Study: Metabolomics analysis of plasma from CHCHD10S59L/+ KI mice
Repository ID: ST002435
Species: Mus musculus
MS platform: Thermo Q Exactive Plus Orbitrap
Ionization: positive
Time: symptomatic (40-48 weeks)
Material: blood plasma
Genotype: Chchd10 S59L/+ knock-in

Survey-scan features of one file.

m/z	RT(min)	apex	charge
60.045	14.33	5.3e5	-
115.087	14.34	1.5e6	-
70.066	14.34	1.7e6	1
112.979	14.35	9.1e5	-
88.076	14.36	1.4e6	-
132.066	14.36	2.6e6	-
189.135	14.36	8.4e5	-
114.056	14.36	7.1e5	1
74.061	14.37	6.7e5	-
74.097	14.37	6.8e5	-
347.014	14.39	2.8e6	1
104.108	14.39	2.5e6	-
204.124	14.39	1.9e6	-
344.015	14.39	1.6e6	1
144.102	14.39	1.3e6	-
160.134	14.39	6.9e5	-
158.118	14.39	6.4e5	-
60.045	14.39	5.6e5	-
138.055	14.39	5.2e5	-
113.964	14.39	5.0e5	-
128.951	14.39	4.6e5	-
325.249	14.39	4.2e5	-
132.077	14.39	1.4e6	-
114.067	14.39	8.5e5	-
130.050	14.39	4.9e5	-
223.989	14.39	4.4e5	-
88.076	14.40	1.3e6	-
61.041	14.40	6.5e5	-
72.082	14.40	5.0e5	-
88.040	14.41	7.5e5	-
132.066	14.41	2.5e6	-
83.061	14.43	1.2e6	-
72.082	14.43	4.7e5	-
102.056	14.43	2.0e6	-
119.082	14.43	4.2e5	-
60.045	14.44	4.3e5	-
132.066	14.45	2.6e6	-
70.066	14.45	7.5e5	-
74.097	14.45	6.8e5	-
72.082	14.45	5.5e5	-
88.040	14.46	6.9e5	-
61.041	14.46	6.2e5	-
162.113	14.47	2.2e6	1
349.019	14.47	1.3e6	-
132.077	14.47	1.2e6	-
104.108	14.47	9.3e5	-
204.124	14.47	7.7e5	-
144.102	14.47	6.2e5	-
351.014	14.47	5.7e5	-
170.118	14.47	4.1e5	-
223.989	14.47	4.0e5	-
83.061	14.47	1.4e6	1
74.061	14.47	6.1e5	-
132.066	14.48	2.4e6	-
221.150	14.48	7.4e5	-
149.101	14.49	6.9e5	-
205.155	14.49	5.0e5	-
88.076	14.50	1.4e6	-
70.066	14.50	1.5e6	-
115.087	14.51	1.3e6	-
102.056	14.51	1.9e6	-
132.066	14.52	2.5e6	-
240.100	14.53	2.9e6	1
88.040	14.53	6.5e5	-
61.041	14.53	6.4e5	-
149.101	14.55	6.1e5	-
74.061	14.56	6.5e5	-
203.140	14.57	1.3e6	-
70.066	14.57	7.8e5	-
132.066	14.57	2.7e6	-
86.061	14.57	7.7e5	-
426.154	14.57	7.1e5	1
558.796	14.57	5.9e5	-
61.041	14.58	6.9e5	-
102.055	14.59	1.7e6	-
132.066	14.59	2.7e6	-
88.040	14.59	6.5e5	-
88.076	14.60	1.3e6	-
559.298	14.60	4.5e5	-
471.220	14.60	4.1e5	-
144.066	14.61	1.2e6	-
83.061	14.61	1.5e6	-
221.150	14.62	5.7e5	1
88.040	14.62	5.3e5	-
296.154	14.62	5.2e5	-
60.045	14.62	6.5e5	-
316.224	14.62	4.4e5	1
74.061	14.64	5.9e5	-
149.117	14.64	3.9e5	-
350.157	14.64	1.2e6	1
70.066	14.64	6.4e5	-
492.117	14.65	6.1e5	-
102.092	14.65	4.3e5	-
132.077	14.65	5.2e5	-
129.103	14.66	1.6e6	1
148.110	14.66	6.8e5	-
112.076	14.66	7.2e5	-
477.152	14.67	1.6e6	-
231.066	14.67	1.2e6	1
439.205	14.67	1.2e6	1
